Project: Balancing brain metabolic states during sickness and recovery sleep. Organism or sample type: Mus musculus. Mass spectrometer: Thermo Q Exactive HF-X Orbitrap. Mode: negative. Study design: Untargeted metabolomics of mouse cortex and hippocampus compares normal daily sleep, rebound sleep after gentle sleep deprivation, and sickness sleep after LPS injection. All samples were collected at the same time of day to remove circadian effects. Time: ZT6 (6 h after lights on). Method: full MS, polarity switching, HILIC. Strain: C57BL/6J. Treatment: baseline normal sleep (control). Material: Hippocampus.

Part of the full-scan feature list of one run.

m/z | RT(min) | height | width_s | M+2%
526.8835 | 10.86 | 9.1e7 | 13 | 4
702.8481 | 10.86 | 8.5e6 | 14 | -
158.9249 | 10.86 | 7.9e6 | 13 | -
185.9409 | 10.86 | 5.3e6 | 7 | -
174.9561 | 10.88 | 2.2e9 | 10 | 1
156.9456 | 10.88 | 5.9e8 | 9 | 1
350.9198 | 10.88 | 5.6e8 | 13 | 2
86.9745 | 10.88 | 3.1e8 | 6 | -
94.9901 | 10.88 | 9.8e7 | 10 | 1
175.9594 | 10.88 | 2.3e7 | 17 | -
372.8891 | 10.88 | 7.5e6 | 14 | 13
95.9797 | 10.88 | 5.8e6 | 9 | -
87.7309 | 10.88 | 5.4e6 | 13 | -
86.9744 | 10.89 | 2.6e8 | 6 | -
86.9744 | 10.91 | 3.0e8 | 8 | -
174.9523 | 10.91 | 1.5e7 | 11 | -
78.9589 | 10.95 | 7.1e7 | 8 | -
86.9745 | 10.99 | 1.8e8 | 6 | -
174.9383 | 11.01 | 1.0e7 | 17 | -
94.9901 | 11.02 | 6.0e7 | 7 | -
174.9748 | 11.02 | 8.0e6 | 10 | -
94.9804 | 11.08 | 5.9e6 | 8 | -
78.9588 | 11.10 | 4.1e7 | 10 | -
128.0350 | 11.10 | 9.6e6 | 7 | -
86.9745 | 11.15 | 1.0e8 | 11 | -
272.9235 | 11.15 | 4.0e7 | 7 | -
96.9598 | 11.15 | 1.2e7 | 7 | -
94.9901 | 11.19 | 2.3e7 | 7 | -
272.9236 | 11.21 | 4.3e7 | 6 | 5
128.0350 | 11.21 | 9.1e6 | 6 | -
214.9362 | 11.21 | 5.4e6 | 9 | -
128.0350 | 11.28 | 9.4e6 | 8 | -
94.9804 | 11.28 | 6.0e6 | 6 | -
94.9804 | 11.32 | 6.7e6 | 13 | -
94.9901 | 11.36 | 1.7e7 | 30 | -
191.0193 | 11.38 | 7.0e7 | 6 | -
78.9589 | 11.38 | 1.7e7 | 18 | -
91.0218 | 11.38 | 6.1e6 | 23 | -
156.9457 | 11.43 | 1.2e8 | 16 | -
192.0226 | 11.43 | 6.2e6 | 8 | -
